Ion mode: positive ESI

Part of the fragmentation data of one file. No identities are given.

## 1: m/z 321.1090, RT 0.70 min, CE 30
M/Z: 57.034 61.029 69.034 98.976 112.100 129.055 131.118 179.022 221.064 221.096 230.020 230.070 239.044 239.075 239.106 277.053 295.063 321.109
Intensity: 11 14 23 25 12 19 23 12 15 11 21 1000 19 201 119 57 154 31

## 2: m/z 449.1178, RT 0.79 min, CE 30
M/Z: 98.976 116.986 143.002 149.013 158.997 161.012 172.820 177.007 179.023 191.023 197.033 221.032 235.972 239.044 257.055 267.039 302.086 357.016 403.112 403.143 409.060 411.656
Intensity: 102 24 31 39 52 46 26 33 86 38 32 120 25 579 86 307 28 25 1000 47 26 31

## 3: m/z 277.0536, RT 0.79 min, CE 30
M/Z: 58.066 59.074 61.044 158.040 174.021 191.025 200.252 205.003 215.196 218.011 236.022
Intensity: 189 120 103 125 537 135 112 147 97 1000 143

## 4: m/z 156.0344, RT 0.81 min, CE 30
M/Z: 66.005 68.962 74.097 96.969 112.053 130.063 132.958 150.811
Intensity: 29 30 849 257 326 1000 48 36

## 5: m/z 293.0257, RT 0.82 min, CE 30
M/Z: 74.006 98.976 106.087 183.022 191.003 203.088 251.986 252.988 262.978 263.011 264.992 275.014 293.025
Intensity: 6 6 5 11 6 6 10 8 13 9 6 14 1000

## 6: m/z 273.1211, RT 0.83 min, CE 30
M/Z: 74.097 112.053 130.063 156.042
Intensity: 15 13 15 1000

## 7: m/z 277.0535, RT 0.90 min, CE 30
M/Z: 68.038 102.855 111.100 165.994 167.911 175.987 176.075 209.204 218.011
Intensity: 179 190 241 175 181 191 177 409 1000

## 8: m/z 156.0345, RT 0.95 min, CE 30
M/Z: 74.097 96.969 112.053 130.063 132.959
Intensity: 873 250 248 1000 44

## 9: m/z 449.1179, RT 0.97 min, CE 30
M/Z: 80.978 98.976 116.986 131.002 143.002 149.012 158.997 161.012 173.012 177.007 179.023 191.023 197.033 221.033 239.044 257.053 267.039 276.162 304.678 403.112 403.142 435.209
Intensity: 21 157 26 24 31 48 62 71 49 70 58 24 34 81 501 113 270 22 23 1000 46 21

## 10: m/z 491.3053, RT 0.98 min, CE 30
M/Z: 71.936 74.097 111.062 127.132 127.953 140.068 257.124 257.147 296.023 408.998
Intensity: 18 31 19 25 19 760 28 1000 47 21

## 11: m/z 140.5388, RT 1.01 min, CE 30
M/Z: 57.034 57.935 69.034 70.943 74.097 74.938 75.100 75.946 80.995 82.063 83.050 92.949 96.079 111.969 114.089 115.964 116.972 133.975 134.973
Intensity: 12 13 43 12 1000 19 33 11 20 19 11 16 28 11 120 44 81 22 14

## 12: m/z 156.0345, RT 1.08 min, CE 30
M/Z: 70.990 74.097 96.969 112.053 130.063 132.958
Intensity: 37 983 290 314 1000 62

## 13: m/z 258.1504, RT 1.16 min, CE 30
M/Z: 74.097 75.100 140.068 141.071 258.151
Intensity: 65 31 1000 930 161

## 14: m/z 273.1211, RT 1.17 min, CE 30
M/Z: 74.097 112.053 130.063 156.042
Intensity: 19 13 19 1000

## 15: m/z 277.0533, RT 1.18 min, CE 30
M/Z: 62.007 66.016 158.040 174.021 180.983 187.977 209.201 218.011 222.072
Intensity: 218 230 260 520 190 279 312 1000 216

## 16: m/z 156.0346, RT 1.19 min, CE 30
M/Z: 68.974 72.938 74.097 96.969 112.053 130.063 132.958
Intensity: 34 34 820 263 232 1000 50

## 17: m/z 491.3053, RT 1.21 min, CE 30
M/Z: 51.038 58.960 59.915 103.940 140.068 163.151 210.865 242.202 243.866 255.203 257.147 296.023 332.389 409.371
Intensity: 13 14 14 14 809 14 16 17 15 16 1000 38 18 15

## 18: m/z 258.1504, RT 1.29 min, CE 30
M/Z: 74.097 75.100 140.068 141.071 258.151
Intensity: 61 28 1000 869 185

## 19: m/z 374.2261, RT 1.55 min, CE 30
M/Z: 74.097 140.068 166.102 236.126 257.147 259.907 263.904 278.016 298.678
Intensity: 23 1000 12 14 646 11 13 12 16

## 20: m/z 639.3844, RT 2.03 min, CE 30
M/Z: 71.041 129.163 134.058 159.842 160.210 209.205 214.887 245.937 311.257 524.029 554.331 621.372 639.384
Intensity: 41 5 5 11 5 7 5 6 6 6 39 6 1000

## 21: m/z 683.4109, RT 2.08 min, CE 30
M/Z: 50.034 75.933 75.935 114.110 510.099 568.020 683.410
Intensity: 15 41 17 14 18 16 1000

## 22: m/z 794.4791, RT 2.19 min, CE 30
M/Z: 65.963 95.115 132.953 142.066 148.168 226.160 245.006 254.001 385.862 571.368 631.181 756.556 794.479
Intensity: 28 23 24 24 27 25 30 29 28 31 26 24 1000

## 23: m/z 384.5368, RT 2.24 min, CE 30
M/Z: 110.072 119.066 121.160 125.092 125.942 131.056 185.039 378.867
Intensity: 572 566 492 506 512 664 511 1000

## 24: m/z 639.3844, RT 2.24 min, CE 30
M/Z: 66.067 71.042 71.974 80.922 116.032 189.812 294.286 330.263 348.259 478.140 511.500 554.330 639.384
Intensity: 26 47 31 33 25 36 33 34 31 33 29 47 1000

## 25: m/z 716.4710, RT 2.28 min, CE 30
M/Z: 50.038 50.066 51.016 52.959 86.018 116.040 141.975 148.101 157.799 177.959 322.335 468.714 599.336 599.391
Intensity: 24 21 21 29 26 30 24 26 25 28 25 25 39 1000

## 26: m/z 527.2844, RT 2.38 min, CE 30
M/Z: 61.045 62.894 63.997 66.900 68.964 106.122 134.058 151.060 183.050 228.006 318.976 357.178 442.231 527.284
Intensity: 14 11 14 12 12 13 17 30 13 15 13 146 502 1000

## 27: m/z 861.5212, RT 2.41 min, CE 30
M/Z: 71.978 96.128 98.934 136.175 136.847 146.967 208.000 209.198 209.207 330.818 346.790 776.469 861.520
Intensity: 13 14 16 14 17 15 18 19 25 15 21 27 1000

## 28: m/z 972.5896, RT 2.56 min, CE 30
M/Z: 108.063 198.776 252.892 261.051 338.792 569.065 596.892 887.533 898.501 972.588
Intensity: 48 17 17 18 18 19 18 22 21 1000

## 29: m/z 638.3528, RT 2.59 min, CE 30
M/Z: 70.927 70.929 77.902 130.086 134.057 151.060 183.050 209.203 254.254 300.759 403.703 468.246 472.733 511.878 525.303 535.247 553.299 638.351
Intensity: 36 19 10 10 18 44 12 17 11 11 12 107 11 11 17 11 408 1000

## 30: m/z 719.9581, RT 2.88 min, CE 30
M/Z: 124.075 128.070 138.091 144.091 150.091 154.086 156.101 164.106 190.122 195.112 243.160 256.167 268.167 281.174 298.693 634.354 697.942 701.944 710.460 710.952 711.450 713.780
Intensity: 101 226 95 176 161 123 502 138 100 163 99 129 99 96 128 197 194 107 344 1000 155 101

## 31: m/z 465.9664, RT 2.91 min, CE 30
M/Z: 144.091 157.099 189.774 255.159 304.374 459.958 460.295 465.964
Intensity: 421 391 390 414 337 935 643 1000

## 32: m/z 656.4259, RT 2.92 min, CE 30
M/Z: 98.060 128.070 157.099 195.112 222.154 235.162 248.170 290.696 303.704 346.231 349.736 359.238 582.367 604.891 633.403 633.905 638.905 646.914 647.419 647.918 650.078 656.424
Intensity: 20 22 20 21 33 52 26 27 40 27 22 35 20 27 100 111 25 31 234 24 20 1000

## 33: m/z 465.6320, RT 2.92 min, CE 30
M/Z: 98.060 104.001 138.091 144.091 145.167 157.099 172.104 209.202 217.002 268.167 274.750 281.174 290.181 368.897 387.672 453.951 454.287 459.960 460.289
Intensity: 273 83 170 205 85 143 84 200 112 198 96 124 117 125 96 301 163 1000 162

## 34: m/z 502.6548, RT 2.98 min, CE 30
M/Z: 112.075 131.083 138.091 144.091 156.101 157.099 195.113 209.207 255.159 268.166 281.174 290.182 294.181 298.854 320.869 332.879 490.975 491.308 493.825 496.983 497.311 502.653
Intensity: 56 61 50 98 64 48 51 44 49 117 43 77 47 61 48 52 157 100 46 434 192 1000

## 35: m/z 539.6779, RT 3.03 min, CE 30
M/Z: 112.076 138.091 144.091 157.099 170.107 195.112 216.138 255.159 268.167 323.701 327.204 335.876 336.709 364.228 471.296 527.999 528.331 530.336 533.671 534.004 534.335 539.676
Intensity: 109 92 154 120 60 57 79 68 86 55 62 96 81 59 77 58 91 55 236 480 144 1000

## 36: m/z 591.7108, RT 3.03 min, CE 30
M/Z: 124.076 128.070 138.091 156.102 157.099 162.091 164.107 190.122 195.113 209.201 268.168 281.175 393.252 563.025 563.363 580.039 582.880 585.373 585.709 586.042 586.344 591.710
Intensity: 48 91 47 207 37 31 62 36 70 37 53 34 36 36 34 34 76 373 333 204 32 1000

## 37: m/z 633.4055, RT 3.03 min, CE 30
M/Z: 136.076 138.091 144.091 156.102 164.107 190.122 195.113 268.167 435.279 582.367 605.059 615.387 621.062 621.395 621.732 624.889 625.522 626.736 627.065 627.400 627.735 633.404
Intensity: 24 25 25 51 25 20 38 35 20 18 23 20 25 23 36 66 18 21 268 265 140 1000

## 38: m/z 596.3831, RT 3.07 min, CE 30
M/Z: 124.075 128.070 131.083 138.091 144.091 150.091 156.102 157.099 162.091 164.107 195.112 255.160 268.168 313.209 581.710 584.040 584.374 589.716 590.044 590.379 590.713 596.381
Intensity: 46 60 23 32 31 39 121 49 30 42 44 34 29 23 31 31 30 48 242 316 159 1000

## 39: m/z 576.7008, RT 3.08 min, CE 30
M/Z: 124.076 128.070 138.091 144.091 157.099 164.107 195.112 268.167 281.174 290.181 323.701 327.205 364.227 372.899 373.234 531.326 565.023 565.351 570.694 571.029 571.357 576.699
Intensity: 35 46 57 59 67 45 52 39 37 42 49 64 42 80 50 53 42 52 287 348 83 1000

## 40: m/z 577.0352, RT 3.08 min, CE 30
M/Z: 124.076 138.091 144.091 157.099 195.113 253.159 255.159 261.159 268.167 281.175 290.182 298.854 335.877 364.227 372.899 536.668 565.022 565.353 570.696 571.028 571.361 577.034
Intensity: 34 48 41 48 52 36 41 30 47 63 32 29 33 49 50 46 38 31 281 361 217 1000

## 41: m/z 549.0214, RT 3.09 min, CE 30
M/Z: 128.070 144.091 150.091 156.102 162.091 195.112 248.168 281.175 298.854 303.703 305.201 342.223 379.246 454.764 520.669 539.817 540.320 542.678 543.015 543.351 544.595 549.020
Intensity: 60 80 73 61 55 51 58 49 77 46 63 84 61 48 72 81 60 113 422 310 57 1000

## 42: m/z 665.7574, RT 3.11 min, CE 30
M/Z: 138.091 144.091 156.102 195.113 268.167 378.237 384.913 439.280 489.308 637.413 642.899 644.406 650.748 651.079 653.410 653.745 659.086 659.417 659.753 660.091 660.394 665.754
Intensity: 19 28 68 40 23 19 23 18 21 21 17 19 19 50 25 23 19 195 225 110 24 1000

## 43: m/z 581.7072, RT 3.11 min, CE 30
M/Z: 124.076 128.070 131.084 138.091 144.091 156.102 157.099 164.107 176.106 195.113 275.175 331.876 383.247 552.695 559.372 569.691 570.027 575.031 575.367 575.701 576.034 581.705
Intensity: 36 45 27 65 50 40 40 31 31 62 27 35 43 26 44 57 70 30 404 412 218 1000

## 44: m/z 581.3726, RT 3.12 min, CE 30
M/Z: 128.070 138.091 144.091 156.101 157.099 162.091 164.107 190.122 195.112 249.160 255.159 330.710 541.340 547.017 547.343 569.694 570.029 575.032 575.368 575.700 576.030 581.372
Intensity: 28 30 48 41 54 26 24 26 43 31 38 27 27 28 31 91 83 33 238 242 31 1000

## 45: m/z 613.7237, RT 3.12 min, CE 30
M/Z: 225.035 255.159 312.961 372.897 410.257 585.371 595.377 607.388 607.718 608.048 608.378 613.722
Intensity: 39 68 38 63 44 62 51 51 232 230 51 1000

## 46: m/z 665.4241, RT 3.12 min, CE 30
M/Z: 138.091 156.101 162.091 164.107 195.113 255.159 268.167 294.182 393.251 430.273 631.401 633.893 642.394 642.898 650.075 653.743 658.753 659.089 659.418 659.756 660.060 665.423
Intensity: 46 83 21 47 50 21 28 21 20 20 32 44 123 95 30 21 43 121 309 168 58 1000

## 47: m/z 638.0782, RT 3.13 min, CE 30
M/Z: 138.091 144.091 150.091 156.102 157.099 164.107 195.112 255.159 281.175 603.388 622.699 623.065 623.399 625.733 626.401 631.407 631.735 632.072 632.405 633.650 633.905 638.075
Intensity: 44 36 32 102 30 43 35 32 32 29 31 33 63 49 41 33 346 354 259 65 36 1000

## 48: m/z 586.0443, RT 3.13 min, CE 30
M/Z: 128.071 138.091 164.107 190.122 195.112 235.162 274.168 325.699 329.702 338.705 351.715 387.919 394.241 534.830 543.831 570.697 577.352 579.703 580.038 580.373 581.873 586.043
Intensity: 42 45 41 39 54 36 44 49 40 78 49 36 65 41 120 43 174 64 364 350 40 1000

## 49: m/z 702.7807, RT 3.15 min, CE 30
M/Z: 156.102 164.107 190.122 195.113 243.159 281.174 430.274 467.298 475.968 674.431 680.430 687.438 687.767 688.103 690.435 690.767 696.113 696.439 696.773 697.109 697.425 702.776
Intensity: 33 18 20 31 16 18 24 16 17 24 18 15 36 49 24 31 19 125 218 126 28 1000

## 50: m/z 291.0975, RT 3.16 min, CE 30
M/Z: 88.026 104.136 110.007 117.147 130.065 132.081 146.059 147.850 159.091 170.059 184.075 185.071 188.070 201.102 226.894 227.081 245.091 270.204 273.087
Intensity: 66 66 59 65 706 151 137 61 924 203 152 446 581 181 71 525 1000 66 141

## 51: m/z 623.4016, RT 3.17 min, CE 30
M/Z: 138.091 144.091 156.101 164.107 190.122 195.112 268.167 290.696 342.224 388.253 425.276 588.710 589.044 600.883 608.052 608.385 611.390 611.716 617.061 617.396 617.729 623.399
Intensity: 27 26 26 33 27 40 25 25 32 36 35 28 26 29 41 31 48 27 241 290 138 1000

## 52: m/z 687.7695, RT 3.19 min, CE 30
M/Z: 157.099 195.113 251.178 255.159 270.164 327.205 332.879 511.987 518.417 602.872 616.197 619.720 672.422 672.756 681.761 682.095 683.432 687.769
Intensity: 55 49 39 59 42 50 41 48 40 45 39 46 76 64 167 281 89 1000

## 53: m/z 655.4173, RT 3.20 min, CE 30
M/Z: 195.112 327.205 335.877 360.227 409.922 474.546 632.380 634.156 643.735 644.070 646.406 646.905 648.748 649.077 649.411 649.744 650.406 650.655 650.911 651.161 651.414 655.415
Intensity: 31 36 20 21 18 18 19 20 80 65 42 34 19 34 82 151 51 69 152 47 18 1000

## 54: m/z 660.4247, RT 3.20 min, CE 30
M/Z: 138.091 150.091 157.099 164.106 190.122 195.112 235.161 301.163 342.223 379.244 387.917 626.066 645.069 645.407 648.411 654.083 654.418 654.752 655.414 655.663 655.918 660.423
Intensity: 29 26 27 34 31 34 26 93 31 31 58 26 45 57 33 209 190 179 27 25 34 1000

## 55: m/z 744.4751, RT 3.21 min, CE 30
M/Z: 156.101 162.091 164.107 195.113 268.168 378.239 434.945 715.792 728.791 729.127 729.463 729.796 732.795 737.795 738.135 738.469 738.801 739.109 739.466 739.718 739.970 744.471
Intensity: 56 24 17 35 20 22 23 18 18 24 60 43 19 23 163 182 107 17 34 34 25 1000

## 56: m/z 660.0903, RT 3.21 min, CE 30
M/Z: 138.091 144.090 164.106 195.113 223.144 235.161 248.169 268.167 290.696 303.703 342.224 387.918 425.275 626.067 644.739 645.404 651.388 653.746 654.084 654.419 655.415 660.088
Intensity: 39 34 48 29 28 37 25 32 43 33 37 24 46 35 32 29 32 109 292 171 48 1000

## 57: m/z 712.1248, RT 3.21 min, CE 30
M/Z: 156.102 164.107 195.113 268.168 683.772 691.101 691.434 696.775 697.112 697.445 699.778 700.115 700.451 702.951 703.448 705.445 705.782 706.118 706.451 707.198 707.700 712.119
Intensity: 90 30 40 36 31 43 28 30 142 70 32 64 32 77 47 31 256 301 166 27 62 1000

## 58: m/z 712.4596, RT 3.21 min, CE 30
M/Z: 156.101 157.099 164.106 176.106 190.122 195.112 691.439 694.437 696.764 697.105 697.447 697.782 700.110 700.448 702.944 703.449 705.782 706.116 706.452 706.787 707.949 712.455
Intensity: 65 26 32 28 29 34 29 26 32 68 88 33 25 33 47 56 159 247 177 119 46 1000

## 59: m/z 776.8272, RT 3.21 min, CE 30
M/Z: 164.107 195.112 255.159 504.319 753.964 754.469 755.474 761.478 761.812 762.151 764.480 764.810 770.154 770.486 770.819 771.153 771.464 771.982 772.233 772.477 772.735 776.821
Intensity: 26 44 29 37 72 40 35 37 81 62 36 34 69 208 250 158 40 51 78 56 40 1000

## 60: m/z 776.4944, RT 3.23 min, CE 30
M/Z: 190.122 195.113 281.174 467.296 733.417 753.463 753.964 761.144 761.472 761.811 764.480 764.812 766.976 767.489 767.983 769.818 770.150 770.485 770.818 771.127 771.486 776.490
Intensity: 21 36 22 20 21 90 60 53 29 68 20 31 43 50 20 20 39 187 148 71 21 1000

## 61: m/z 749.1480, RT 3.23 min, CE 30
M/Z: 156.102 162.091 164.106 176.107 195.113 268.167 453.296 522.336 708.451 720.798 727.210 727.789 728.129 733.796 734.135 734.467 737.132 742.806 743.142 743.475 744.472 749.141
Intensity: 77 32 37 37 51 32 31 29 53 38 44 31 56 35 136 117 32 281 221 170 39 1000

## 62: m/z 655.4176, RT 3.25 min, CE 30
M/Z: 373.668 608.384 621.393 632.376 640.729 643.648 646.906 649.408 650.658 650.900 655.416
Intensity: 58 62 49 69 61 50 73 135 147 86 1000

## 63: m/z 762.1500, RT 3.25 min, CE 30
M/Z: 195.113 255.159 268.167 294.183 364.227 401.251 410.256 438.274 446.945 722.119 746.800 747.134 747.468 752.969 753.464 753.963 755.807 756.142 756.474 757.230 757.733 762.147
Intensity: 27 23 27 22 42 30 23 28 34 28 29 37 23 38 55 37 111 171 105 35 40 1000
